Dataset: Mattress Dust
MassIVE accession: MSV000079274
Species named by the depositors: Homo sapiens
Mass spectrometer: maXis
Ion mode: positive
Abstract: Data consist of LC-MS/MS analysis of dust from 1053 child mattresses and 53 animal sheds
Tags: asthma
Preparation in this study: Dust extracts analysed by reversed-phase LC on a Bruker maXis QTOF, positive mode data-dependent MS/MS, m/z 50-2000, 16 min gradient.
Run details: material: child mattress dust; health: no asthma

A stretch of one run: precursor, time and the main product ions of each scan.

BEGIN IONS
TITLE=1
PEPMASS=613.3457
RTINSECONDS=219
303.052 2
613.343 100
END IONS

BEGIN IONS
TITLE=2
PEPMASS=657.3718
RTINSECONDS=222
657.367 100
END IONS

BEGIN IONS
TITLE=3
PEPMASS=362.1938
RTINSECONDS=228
359.683 12
362.190 100
END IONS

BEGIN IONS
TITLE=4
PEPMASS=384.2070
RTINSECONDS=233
177.107 13
245.073 11
360.175 12
384.203 100
END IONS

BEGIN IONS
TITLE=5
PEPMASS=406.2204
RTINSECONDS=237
111.041 4
133.085 8
189.036 5
233.071 6
404.212 6
406.217 100
END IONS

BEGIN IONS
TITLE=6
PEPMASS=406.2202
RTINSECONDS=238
144.079 6
406.218 100
END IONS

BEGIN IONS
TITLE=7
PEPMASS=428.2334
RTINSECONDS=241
144.077 5
216.125 3
426.226 4
428.230 100
END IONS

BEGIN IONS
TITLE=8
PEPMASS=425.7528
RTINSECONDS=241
133.086 76
144.075 81
166.088 100
174.077 61
189.043 54
218.098 73
220.931 58
221.139 62
233.072 81
240.118 51
251.071 53
262.121 58
277.093 75
321.128 71
403.212 71
END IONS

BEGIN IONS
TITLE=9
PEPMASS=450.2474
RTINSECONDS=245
133.087 5
144.073 4
177.114 4
233.067 6
447.228 7
450.243 100
END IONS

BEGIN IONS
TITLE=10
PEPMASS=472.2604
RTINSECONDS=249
133.085 3
166.092 2
177.113 2
221.137 2
233.070 2
469.250 2
469.745 6
470.248 3
472.258 100
END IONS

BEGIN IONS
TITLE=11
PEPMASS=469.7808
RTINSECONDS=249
133.087 67
144.078 100
161.062 94
166.091 76
321.135 74
468.229 72
END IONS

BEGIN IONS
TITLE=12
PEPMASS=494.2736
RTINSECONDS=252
133.086 4
144.074 4
166.091 3
177.110 2
218.101 2
491.263 5
491.765 7
492.263 4
494.269 100
END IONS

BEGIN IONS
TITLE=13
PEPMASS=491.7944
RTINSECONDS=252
133.085 49
144.078 100
166.090 42
240.115 68
END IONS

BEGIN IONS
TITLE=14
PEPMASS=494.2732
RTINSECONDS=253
491.768 6
494.269 100
END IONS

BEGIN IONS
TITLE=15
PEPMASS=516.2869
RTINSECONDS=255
133.086 2
144.080 1
166.093 3
177.114 4
188.102 2
189.047 1
221.144 2
233.067 2
491.261 2
513.275 2
513.771 2
514.278 4
516.282 100
END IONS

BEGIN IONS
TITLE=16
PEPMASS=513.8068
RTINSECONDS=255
133.087 88
144.077 100
166.087 70
177.112 86
188.107 51
196.085 46
221.139 60
233.072 57
277.099 68
376.200 55
END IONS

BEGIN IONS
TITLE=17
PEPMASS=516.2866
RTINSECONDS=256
144.077 9
177.111 5
513.267 5
516.282 100
END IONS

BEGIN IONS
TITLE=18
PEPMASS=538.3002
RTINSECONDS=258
133.086 2
144.076 3
166.087 3
177.111 2
507.279 2
535.283 2
535.779 2
536.291 2
538.297 100
END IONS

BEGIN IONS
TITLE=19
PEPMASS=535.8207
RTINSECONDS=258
133.086 86
144.078 100
166.088 56
END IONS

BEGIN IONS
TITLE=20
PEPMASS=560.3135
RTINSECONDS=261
133.085 4
144.074 4
558.312 3
558.811 4
560.308 100
END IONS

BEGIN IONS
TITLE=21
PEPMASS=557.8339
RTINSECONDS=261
144.076 100
177.117 57
188.104 45
END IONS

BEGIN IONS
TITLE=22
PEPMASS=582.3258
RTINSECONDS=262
133.087 5
144.076 3
166.088 4
177.113 3
579.319 3
579.813 2
580.316 3
580.813 2
582.322 100
END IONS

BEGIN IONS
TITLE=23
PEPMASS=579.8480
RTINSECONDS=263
133.086 73
144.077 100
166.088 79
177.112 63
188.099 42
210.120 47
526.288 43
END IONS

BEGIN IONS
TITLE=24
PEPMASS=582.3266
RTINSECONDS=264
581.348 5
582.322 100
582.824 61
END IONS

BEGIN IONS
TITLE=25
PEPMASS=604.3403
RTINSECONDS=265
144.076 4
177.112 3
221.139 2
601.330 4
601.828 4
602.338 2
604.335 100
END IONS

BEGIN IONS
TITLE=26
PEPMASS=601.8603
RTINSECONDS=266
133.086 82
144.077 44
166.089 85
177.110 100
600.305 67
END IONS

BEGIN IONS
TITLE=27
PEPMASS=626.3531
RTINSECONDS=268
133.082 8
144.077 5
177.114 5
210.115 4
623.339 7
626.347 100
END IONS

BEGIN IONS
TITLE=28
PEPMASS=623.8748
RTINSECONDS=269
133.086 100
144.075 63
221.133 41
622.019 30
END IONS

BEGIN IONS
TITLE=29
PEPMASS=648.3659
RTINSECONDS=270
133.088 9
144.075 7
166.086 3
177.112 6
645.367 4
645.856 4
648.363 100
END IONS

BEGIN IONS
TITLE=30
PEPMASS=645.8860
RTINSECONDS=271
133.083 100
144.076 86
166.088 57
177.113 39
188.101 38
END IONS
